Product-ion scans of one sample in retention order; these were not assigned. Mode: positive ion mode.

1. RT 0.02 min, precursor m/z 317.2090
72.9375: 22
113.9637: 26
206.8875: 69
207.8862: 21
208.8829: 59
224.8983: 39
226.8928: 28
234.8816: 23
252.8499: 28
267.8245: 31
270.8589: 21
282.8126: 33
285.8365: 33
294.8117: 22
294.8667: 26
296.8283: 24
299.8147: 21
300.8217: 27
306.8118: 100
307.8114: 41
310.8057: 26
312.8222: 48

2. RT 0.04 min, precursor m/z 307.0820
55.9351: 9
57.9355: 82
70.0805: 17
72.9376: 26
84.9601: 15
113.8700: 20
113.9638: 29
180.8876: 15
182.8876: 34
197.8751: 8
197.8909: 28
199.8907: 52
208.8822: 37
217.9012: 8
226.8935: 25
236.8767: 8
237.8710: 16
255.8807: 100
264.8725: 14
265.8729: 20
278.8987: 37
283.8772: 60

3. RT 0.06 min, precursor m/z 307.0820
53.9021: 6
55.9352: 8
57.9355: 68
70.0809: 24
72.9377: 6
84.9602: 10
113.8703: 7
113.9637: 8
180.8883: 8
182.8884: 9
197.8751: 9
197.8913: 13
199.8903: 44
208.8838: 10
217.9022: 19
226.8936: 5
237.8723: 6
255.8808: 100
264.8730: 8
265.8712: 7
278.8962: 25
283.8766: 74

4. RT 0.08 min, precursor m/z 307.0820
55.9353: 8
57.9355: 66
70.0804: 23
70.0839: 8
84.9601: 12
113.8700: 25
113.9637: 10
180.8884: 10
182.8888: 14
197.8751: 13
197.8911: 10
199.8913: 33
208.8823: 27
217.9005: 9
227.8943: 8
237.8722: 12
254.8873: 7
255.8808: 100
264.8730: 13
265.8724: 12
278.8987: 23
283.8749: 52

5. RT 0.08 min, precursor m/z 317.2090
54.9396: 5
84.9602: 12
113.9636: 8
131.0210: 5
208.8826: 11
230.8917: 7
265.9038: 7
266.8728: 36
276.8561: 10
281.8602: 81
282.8587: 8
283.8077: 6
283.8741: 29
293.8611: 100
294.8661: 34
299.8701: 10
311.8721: 6

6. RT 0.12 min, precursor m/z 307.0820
55.9353: 9
57.9356: 63
70.0801: 18
70.0835: 8
72.9378: 8
84.9601: 10
113.8697: 10
180.8881: 13
182.8878: 20
197.8748: 8
197.8914: 22
199.8912: 28
208.8823: 10
209.8846: 8
217.9012: 7
225.8692: 7
226.8935: 11
255.8811: 100
264.8723: 7
265.8733: 8
278.8976: 23
283.8761: 58

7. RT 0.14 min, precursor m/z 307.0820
55.9351: 10
57.9355: 67
70.0806: 14
70.0843: 12
72.9375: 11
84.9601: 15
113.8696: 8
180.8879: 10
182.8881: 33
197.8741: 8
197.8904: 8
199.8903: 34
208.8827: 14
215.9021: 8
225.8683: 8
226.8934: 10
237.8697: 8
255.8808: 100
264.8730: 7
265.8700: 9
278.8980: 28
283.8757: 73

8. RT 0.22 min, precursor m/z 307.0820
55.9351: 7
57.9355: 89
58.9333: 9
70.0827: 21
72.9377: 6
84.9602: 31
101.0581: 5
113.8699: 21
113.9638: 5
140.0604: 5
182.8884: 19
197.8755: 10
199.8915: 42
217.9017: 6
243.8796: 9
255.8807: 100
256.8782: 11
260.8857: 8
265.9049: 5
278.8970: 7
283.8757: 52
284.8742: 19

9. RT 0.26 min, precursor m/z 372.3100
90.9770: 100
158.9637: 11
226.9513: 4
236.9067: 19
304.8925: 5

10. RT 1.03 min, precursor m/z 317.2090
66.0453: 6
108.9762: 6
231.7618: 6
237.1901: 6
250.8770: 12
265.8637: 10
266.8721: 29
276.8558: 7
281.8604: 67
283.8759: 25
284.8812: 8
293.8607: 100
294.8640: 10
299.8706: 9
311.8730: 8

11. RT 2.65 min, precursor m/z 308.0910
70.0391: 100
70.0426: 49
146.1876: 26
161.9753: 32
263.0359: 30

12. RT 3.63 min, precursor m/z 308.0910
70.0386: 82
70.0425: 100
77.9606: 40
248.0095: 35

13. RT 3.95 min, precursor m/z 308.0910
51.9719: 40
70.0392: 100
70.0430: 91
191.2186: 49
259.8026: 50

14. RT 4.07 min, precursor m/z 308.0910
70.0424: 89
72.0812: 100
84.9598: 32
114.0362: 24
168.9417: 23
258.0667: 26
267.1002: 31

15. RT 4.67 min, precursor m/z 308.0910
70.0400: 100
244.7340: 31
282.8175: 38

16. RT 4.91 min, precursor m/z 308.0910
70.0395: 100
70.0432: 55
169.9888: 70
171.0964: 35
191.0078: 36
267.7560: 31

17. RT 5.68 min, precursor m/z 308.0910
70.0399: 100
111.0634: 51
165.0757: 43
173.7844: 50
240.8172: 49

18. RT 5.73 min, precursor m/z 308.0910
57.0707: 42
59.0498: 100

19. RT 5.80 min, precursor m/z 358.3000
80.9881: 10
86.0968: 15
96.0074: 11
108.9764: 12
112.9083: 12
248.7668: 11
342.1954: 100
343.2060: 16
348.1501: 12

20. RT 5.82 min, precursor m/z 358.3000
115.9650: 13
184.0740: 18
271.1541: 11
342.1960: 100
343.2017: 21

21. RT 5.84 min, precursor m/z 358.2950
84.9603: 11
117.0814: 12
125.8591: 12
184.0736: 51
342.1968: 100
343.2030: 19

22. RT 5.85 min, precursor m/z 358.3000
87.0439: 13
97.9459: 11
117.9587: 12
184.0739: 24
342.1972: 100
343.2036: 22
356.3905: 12

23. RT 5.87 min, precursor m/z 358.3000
80.0223: 15
86.0970: 17
115.9642: 19
133.9744: 16
184.0736: 32
235.2475: 15
342.1955: 100

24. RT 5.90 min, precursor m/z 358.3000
52.9173: 15
86.0967: 22
129.8413: 17
156.1084: 18
184.0730: 65
229.1927: 19
342.1972: 100

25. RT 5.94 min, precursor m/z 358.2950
56.9652: 19
68.9299: 16
86.0970: 16
97.9182: 15
115.9640: 24
117.9596: 21
181.8303: 18
184.0724: 33
207.1566: 19
339.0784: 16
342.1950: 100

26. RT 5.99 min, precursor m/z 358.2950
62.0233: 16
72.0244: 15
74.9382: 18
86.0971: 28
115.9644: 22
117.9595: 18
169.0045: 15
184.0732: 87
188.9330: 16
214.8723: 16
276.8984: 20
342.1959: 100

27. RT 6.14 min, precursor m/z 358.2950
86.0968: 31
115.9639: 21
117.9598: 24
124.9994: 13
184.0728: 100
221.0517: 14
265.2715: 16
342.1958: 66

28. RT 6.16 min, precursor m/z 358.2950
86.0968: 24
110.1165: 14
115.9637: 25
117.9593: 61
124.9994: 20
184.0732: 100
265.2715: 21
342.1958: 65

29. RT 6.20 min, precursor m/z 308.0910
55.0689: 16
70.0423: 100
79.9422: 18
82.8904: 20
144.1133: 20
192.9109: 22
220.9057: 77

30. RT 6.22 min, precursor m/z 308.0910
57.9354: 19
59.9311: 22
70.0428: 100
110.9025: 21
155.9247: 18
220.9055: 73
257.8780: 24
261.8840: 20

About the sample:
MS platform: Q Exactive
Run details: method: polar-C18, positive PRM, Q Exactive Plus; run type: blank
Dataset: Massive UTEP BB Pos PRM 04192019
